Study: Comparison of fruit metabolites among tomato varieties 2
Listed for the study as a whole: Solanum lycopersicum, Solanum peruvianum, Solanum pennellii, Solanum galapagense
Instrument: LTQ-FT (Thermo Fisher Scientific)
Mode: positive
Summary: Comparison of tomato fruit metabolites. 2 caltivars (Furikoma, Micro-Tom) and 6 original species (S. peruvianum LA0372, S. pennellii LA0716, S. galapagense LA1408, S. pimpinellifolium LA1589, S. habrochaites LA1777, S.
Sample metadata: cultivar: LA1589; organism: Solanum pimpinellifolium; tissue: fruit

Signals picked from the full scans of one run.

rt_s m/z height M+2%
1189 533.261 2.0e5 -
1189 551.143 1.3e5 -
1191 699.181 1.3e5 -
1195 1003.408 2.9e5 -
1195 525.779 1.0e5 -
1196 599.197 2.6e6 5
1196 523.139 3.9e5 -
1196 599.186 3.4e5 -
1200 610.398 9.9e4 -
1203 473.203 4.3e5 -
1203 235.181 3.0e5 -
1207 611.161 6.2e6 5
1207 611.150 9.3e5 5
1207 1221.334 2.0e5 -
1207 202.089 9.4e4 -
1208 1050.560 2.5e5 -
1208 525.780 2.4e5 -
1210 597.172 1.9e5 -
1211 597.182 1.5e6 5
1211 202.090 3.9e5 -
1213 435.130 1.8e5 -
1216 533.187 1.6e5 -
1220 378.036 3.3e5 -
1221 235.181 3.3e5 -
1223 598.186 1.1e5 -
1223 380.034 9.6e4 -
1225 235.181 3.5e5 -
1225 252.087 9.4e4 -
1227 923.870 9.9e4 -
1230 462.177 1.1e5 -
1232 435.129 1.9e5 -
1234 785.180 1.2e5 -
1239 554.782 7.4e5 -
1239 652.408 5.9e5 -
1239 1108.562 5.8e5 19
1239 457.157 9.7e4 -
1239 563.296 9.5e4 -
1239 554.772 9.4e4 -
1241 841.355 2.6e5 -
1243 462.177 1.3e5 -
